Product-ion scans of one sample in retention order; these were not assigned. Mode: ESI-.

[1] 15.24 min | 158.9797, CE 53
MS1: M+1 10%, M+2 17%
<x>58.412 64.270 66.618 102.990 130.985</x>
<intensity>49 55 49 999 684</intensity>

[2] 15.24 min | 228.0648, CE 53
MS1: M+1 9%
<x>69.893 78.959 168.045 173.937</x>
<intensity>36 999 104 40</intensity>

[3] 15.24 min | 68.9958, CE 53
<x>58.150 59.416</x>
<intensity>994 999</intensity>

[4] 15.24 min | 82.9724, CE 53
<x>54.338 55.234 56.930 59.469</x>
<intensity>999 871 891 983</intensity>

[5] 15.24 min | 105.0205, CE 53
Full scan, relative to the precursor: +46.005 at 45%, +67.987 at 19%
<x>50.796 59.014 62.108 70.280 96.802 105.021</x>
<intensity>104 999 86 97 126 135</intensity>

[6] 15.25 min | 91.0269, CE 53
<x>52.171 52.377 53.142 57.348 59.771 78.596</x>
<intensity>952 898 809 795 977 999</intensity>

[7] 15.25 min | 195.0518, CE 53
<x>126.648 128.848 152.810 183.750 195.051</x>
<intensity>489 449 574 547 999</intensity>

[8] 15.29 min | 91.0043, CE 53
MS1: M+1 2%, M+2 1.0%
<x>54.864 56.913 57.533</x>
<intensity>855 878 999</intensity>

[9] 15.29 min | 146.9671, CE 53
<x>61.988 91.992</x>
<intensity>999 21</intensity>

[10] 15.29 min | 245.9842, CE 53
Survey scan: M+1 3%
<x>61.988 68.996</x>
<intensity>999 27</intensity>

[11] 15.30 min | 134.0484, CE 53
<x>50.803 55.331 56.199 56.860 58.736 87.588 107.038 125.810 134.048</x>
<intensity>133 157 160 138 143 180 345 179 999</intensity>

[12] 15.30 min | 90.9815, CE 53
<x>60.621 67.103 71.920 75.410 77.602 78.018 82.275</x>
<intensity>936 837 923 899 921 999 986</intensity>

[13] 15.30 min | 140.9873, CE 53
<x>51.387 53.578 55.672 58.459 62.132 63.008 84.603 101.549</x>
<intensity>834 871 994 878 795 833 999 995</intensity>

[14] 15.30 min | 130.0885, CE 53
<x>61.988 88.041 91.993 125.099 130.089</x>
<intensity>999 140 220 120 156</intensity>

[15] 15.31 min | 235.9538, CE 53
<x>51.947 57.929 61.988 91.992 134.026</x>
<intensity>75 89 999 178 104</intensity>

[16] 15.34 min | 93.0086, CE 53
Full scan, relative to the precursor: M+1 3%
<x>63.973 64.007 65.015 93.010</x>
<intensity>466 473 898 999</intensity>

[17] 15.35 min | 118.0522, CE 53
<x>57.354 61.248 72.009 74.025 118.053</x>
<intensity>147 126 469 999 328</intensity>

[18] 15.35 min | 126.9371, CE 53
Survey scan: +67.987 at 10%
<x>82.947 91.991 113.041</x>
<intensity>999 139 102</intensity>

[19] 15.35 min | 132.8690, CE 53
<x>68.996 71.014 72.994 81.971 91.993 115.005 132.869</x>
<intensity>644 765 294 112 122 999 812</intensity>

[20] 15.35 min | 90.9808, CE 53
<x>62.450 63.262</x>
<intensity>999 979</intensity>

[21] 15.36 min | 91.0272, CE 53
<x>61.058 66.375</x>
<intensity>999 957</intensity>

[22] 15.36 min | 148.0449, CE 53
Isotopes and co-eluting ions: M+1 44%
<x>51.865 61.988 62.310 64.661 91.991</x>
<intensity>597 800 564 658 999</intensity>

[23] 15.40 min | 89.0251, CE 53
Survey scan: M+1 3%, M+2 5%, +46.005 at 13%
<x>51.906 58.029 71.014 87.009 89.025</x>
<intensity>19 21 34 33 999</intensity>

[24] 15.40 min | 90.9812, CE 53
<x>60.622 61.787 63.976 84.977 85.447</x>
<intensity>953 907 862 999 993</intensity>

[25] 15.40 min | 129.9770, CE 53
<x>61.988 110.843 116.908</x>
<intensity>999 67 67</intensity>

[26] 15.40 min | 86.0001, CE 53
<x>51.232 56.046 86.000</x>
<intensity>167 189 999</intensity>

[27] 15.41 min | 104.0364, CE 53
<x>72.009 74.025 82.984 91.992 104.036</x>
<intensity>335 999 224 340 559</intensity>

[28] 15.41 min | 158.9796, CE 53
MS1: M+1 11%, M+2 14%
<x>54.522 61.988 66.332 66.628 72.349 103.991 131.986 146.664</x>
<intensity>220 999 289 224 284 596 690 272</intensity>

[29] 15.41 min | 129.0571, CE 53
<x>51.711 53.976 58.189 73.414 84.944 95.516 98.862 103.397</x>
<intensity>202 207 219 226 999 245 270 249</intensity>

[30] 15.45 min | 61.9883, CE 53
<x>61.988</x>
<intensity>999</intensity>

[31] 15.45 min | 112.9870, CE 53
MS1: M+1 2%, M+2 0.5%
<x>68.996 112.987</x>
<intensity>999 33</intensity>

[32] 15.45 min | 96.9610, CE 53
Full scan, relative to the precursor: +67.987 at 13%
<x>68.002 78.960 79.958 91.990 96.961</x>
<intensity>17 306 373 25 999</intensity>

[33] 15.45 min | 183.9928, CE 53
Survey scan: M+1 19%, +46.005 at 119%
<x>57.975 68.996 69.999 91.990 110.004 112.987 113.990</x>
<intensity>68 999 536 153 86 106 252</intensity>

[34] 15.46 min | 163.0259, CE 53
<x>55.760 69.133 91.991 123.474</x>
<intensity>363 335 999 375</intensity>

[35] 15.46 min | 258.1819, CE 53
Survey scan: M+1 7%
<x>127.003 165.907 209.167 258.184</x>
<intensity>733 684 757 999</intensity>

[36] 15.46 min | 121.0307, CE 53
<x>67.908 69.934 91.992 121.031</x>
<intensity>138 124 292 999</intensity>

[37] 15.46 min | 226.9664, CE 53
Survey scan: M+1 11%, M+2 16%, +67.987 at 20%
<x>51.962 91.990 102.025 102.990 131.042 134.038</x>
<intensity>286 719 334 999 375 350</intensity>

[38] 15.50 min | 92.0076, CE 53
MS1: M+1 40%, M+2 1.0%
<x>50.118 56.364 66.448 67.862</x>
<intensity>734 805 999 979</intensity>

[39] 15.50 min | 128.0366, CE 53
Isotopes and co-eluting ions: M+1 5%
<x>53.703 70.852 85.793 123.970 128.037</x>
<intensity>68 70 78 69 999</intensity>

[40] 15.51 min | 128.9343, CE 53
<x>84.944 91.989 103.849</x>
<intensity>999 210 136</intensity>

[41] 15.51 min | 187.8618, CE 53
<x>61.988 91.993 141.869 159.880 166.948</x>
<intensity>999 112 658 484 92</intensity>

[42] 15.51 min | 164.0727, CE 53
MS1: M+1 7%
<x>51.122 54.665 55.997 66.828 70.419 72.255 81.382 96.559 128.467 141.015 147.046</x>
<intensity>419 505 407 528 487 625 554 572 533 505 999</intensity>

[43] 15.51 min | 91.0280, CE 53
<x>50.219 51.423 51.654 58.997 76.290</x>
<intensity>771 832 787 910 999</intensity>

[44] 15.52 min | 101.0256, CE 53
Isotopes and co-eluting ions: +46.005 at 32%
<x>54.691 69.219 73.270 83.403 91.217 91.991</x>
<intensity>750 664 657 752 718 999</intensity>

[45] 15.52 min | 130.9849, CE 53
<x>54.195 55.601 60.740 61.349 62.348 86.941 91.991 95.531 97.152 102.990</x>
<intensity>667 705 727 941 832 999 981 781 806 992</intensity>

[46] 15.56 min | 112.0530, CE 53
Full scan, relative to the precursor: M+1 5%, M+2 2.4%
<x>69.898 84.948 91.993 112.053</x>
<intensity>18 18 31 999</intensity>

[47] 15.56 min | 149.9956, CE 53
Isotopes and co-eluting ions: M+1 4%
<x>58.430 72.154 73.254 82.129 83.310 91.992 123.969 127.662 149.996</x>
<intensity>574 743 625 686 684 999 697 746 982</intensity>

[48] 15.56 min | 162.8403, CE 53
<x>91.992 110.125 160.863 162.840</x>
<intensity>295 160 170 999</intensity>

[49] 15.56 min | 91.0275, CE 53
<x>53.724 57.170 65.903</x>
<intensity>775 811 999</intensity>

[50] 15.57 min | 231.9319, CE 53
<x>53.967 56.887 58.664 79.273 85.807 99.927 105.438</x>
<intensity>282 274 290 348 297 999 370</intensity>

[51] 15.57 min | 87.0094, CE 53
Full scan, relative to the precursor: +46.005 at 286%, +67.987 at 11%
<x>59.399 65.687 66.038 67.672</x>
<intensity>939 918 901 999</intensity>

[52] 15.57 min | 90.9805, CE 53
<x>59.610 63.737 69.324 77.667 84.888 86.707</x>
<intensity>999 789 986 991 945 964</intensity>

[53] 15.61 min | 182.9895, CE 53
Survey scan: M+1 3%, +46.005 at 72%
<x>68.996 112.987</x>
<intensity>999 255</intensity>

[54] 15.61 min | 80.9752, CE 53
<x>51.075 52.752 57.911 58.203 62.378 65.357 71.506 74.011 76.569</x>
<intensity>929 999 937 933 817 957 931 940 922</intensity>

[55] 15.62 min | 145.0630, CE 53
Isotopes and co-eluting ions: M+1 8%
<x>52.899 54.623 57.474 62.396 63.844 86.727 91.990</x>
<intensity>710 721 778 759 838 999 960</intensity>

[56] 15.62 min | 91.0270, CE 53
<x>50.105 52.015 84.363</x>
<intensity>834 918 999</intensity>

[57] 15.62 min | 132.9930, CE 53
<x>68.996 71.014 115.005</x>
<intensity>999 696 957</intensity>

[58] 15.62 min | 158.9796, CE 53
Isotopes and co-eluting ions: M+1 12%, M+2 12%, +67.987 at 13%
<x>50.716 55.461 57.320 59.014 59.148 66.221 69.586 73.030 75.485 83.832 104.988 112.298</x>
<intensity>357 327 313 502 360 385 370 523 322 427 999 351</intensity>

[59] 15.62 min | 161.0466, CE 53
<x>52.822 55.639 62.141 75.378 104.987 132.983</x>
<intensity>453 434 485 476 764 999</intensity>

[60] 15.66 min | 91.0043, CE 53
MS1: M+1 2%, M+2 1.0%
<x>60.427</x>
<intensity>999</intensity>

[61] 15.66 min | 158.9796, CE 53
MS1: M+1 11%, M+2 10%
<x>51.137 54.816 54.846 57.418 68.520 98.627 102.990 105.786 109.717 110.406 130.985</x>
<intensity>55 49 50 53 64 68 999 62 65 60 741</intensity>

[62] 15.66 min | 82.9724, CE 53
<x>55.275 58.381 61.548 62.698 63.908 81.362</x>
<intensity>999 901 870 875 872 951</intensity>

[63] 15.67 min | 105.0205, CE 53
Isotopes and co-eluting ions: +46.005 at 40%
<x>51.705 54.922 59.014 82.171 91.991</x>
<intensity>72 78 999 82 183</intensity>

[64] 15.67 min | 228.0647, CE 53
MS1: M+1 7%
<x>51.379 72.340 78.959 126.656 131.301 216.362 216.721 216.789</x>
<intensity>86 106 999 111 91 121 111 105</intensity>

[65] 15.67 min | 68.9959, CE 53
<x>64.402</x>
<intensity>999</intensity>

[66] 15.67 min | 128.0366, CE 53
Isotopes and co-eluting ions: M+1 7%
<x>57.958 79.945 84.944 91.992</x>
<intensity>128 143 999 199</intensity>

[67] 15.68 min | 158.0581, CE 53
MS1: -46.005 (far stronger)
<x>58.071 61.988 108.974 112.053</x>
<intensity>99 999 116 748</intensity>

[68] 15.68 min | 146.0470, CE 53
<x>59.426 61.988 102.057 102.468</x>
<intensity>260 999 309 290</intensity>

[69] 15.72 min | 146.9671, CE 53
<x>61.988</x>
<intensity>999</intensity>

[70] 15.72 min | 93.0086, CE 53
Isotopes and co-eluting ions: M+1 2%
<x>63.284 93.010</x>
<intensity>656 999</intensity>

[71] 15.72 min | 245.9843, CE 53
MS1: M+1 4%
<x>61.988</x>
<intensity>999</intensity>

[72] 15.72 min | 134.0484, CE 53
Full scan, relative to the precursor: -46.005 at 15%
<x>50.977 91.991 107.037 118.860 134.048</x>
<intensity>170 169 464 159 999</intensity>

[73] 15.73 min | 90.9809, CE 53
<x>71.393 72.717</x>
<intensity>999 916</intensity>

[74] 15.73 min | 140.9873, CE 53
<x>52.651 65.983 91.992 93.538 110.558</x>
<intensity>719 791 999 788 809</intensity>

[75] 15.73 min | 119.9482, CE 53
<x>57.489 59.666 61.988 67.357 79.782 91.991 94.047</x>
<intensity>214 150 999 139 180 247 145</intensity>

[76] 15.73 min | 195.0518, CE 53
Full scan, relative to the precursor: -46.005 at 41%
<x>56.679 59.703 59.895 62.447 91.991 117.207 117.684 168.759 168.785</x>
<intensity>447 668 497 468 999 568 563 545 600</intensity>

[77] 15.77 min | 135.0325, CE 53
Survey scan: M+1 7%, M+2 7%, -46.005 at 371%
<x>65.015 66.010 72.878 89.025 91.991 92.026 135.033</x>
<intensity>556 291 84 250 103 999 791</intensity>

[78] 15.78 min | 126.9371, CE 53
<x>77.173 79.692 82.946 107.064</x>
<intensity>97 94 999 102</intensity>

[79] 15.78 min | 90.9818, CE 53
<x>58.657</x>
<intensity>999</intensity>

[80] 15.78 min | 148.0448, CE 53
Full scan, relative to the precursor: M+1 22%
<x>50.720 51.387 54.221 67.152</x>
<intensity>950 877 940 999</intensity>

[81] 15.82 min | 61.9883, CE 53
<x>61.988</x>
<intensity>999</intensity>

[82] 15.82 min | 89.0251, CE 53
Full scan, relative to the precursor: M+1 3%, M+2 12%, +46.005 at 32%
<x>53.530 70.256 71.014 74.435 79.775 89.025</x>
<intensity>15 16 24 16 20 999</intensity>

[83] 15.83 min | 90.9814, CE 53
<x>86.836 89.234</x>
<intensity>937 999</intensity>

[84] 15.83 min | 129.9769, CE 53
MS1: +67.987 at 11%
<x>51.523 57.035 59.675 59.678 61.988</x>
<intensity>48 54 52 44 999</intensity>

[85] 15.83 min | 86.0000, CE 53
<x>54.291 54.926 62.448 86.000</x>
<intensity>177 178 172 999</intensity>

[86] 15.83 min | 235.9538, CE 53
<x>61.988 95.857 132.984 135.097</x>
<intensity>999 72 82 62</intensity>

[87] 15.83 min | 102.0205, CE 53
<x>61.698 66.318 68.418 99.831</x>
<intensity>999 852 755 867</intensity>

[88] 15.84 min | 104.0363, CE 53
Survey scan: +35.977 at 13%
<x>67.137 72.009 74.025 75.139 104.037</x>
<intensity>244 418 999 266 644</intensity>

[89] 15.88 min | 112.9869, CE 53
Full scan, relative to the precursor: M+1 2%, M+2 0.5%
<x>68.996 112.987</x>
<intensity>999 46</intensity>

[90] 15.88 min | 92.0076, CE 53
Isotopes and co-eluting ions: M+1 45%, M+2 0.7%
<x>50.427 80.797 85.718 87.188 87.349</x>
<intensity>828 758 846 999 787</intensity>

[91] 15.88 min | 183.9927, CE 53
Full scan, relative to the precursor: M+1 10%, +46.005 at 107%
<x>57.975 68.996 69.999 91.993 113.990</x>
<intensity>93 999 420 86 116</intensity>

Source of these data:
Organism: Mus musculus
Instrument: Thermo Q Exactive Orbitrap
Dose: 3 µg per mouse
Time: 4 h after injection
Treatment: intracerebroventricular leptin
Material: duodenum intestinal content
Run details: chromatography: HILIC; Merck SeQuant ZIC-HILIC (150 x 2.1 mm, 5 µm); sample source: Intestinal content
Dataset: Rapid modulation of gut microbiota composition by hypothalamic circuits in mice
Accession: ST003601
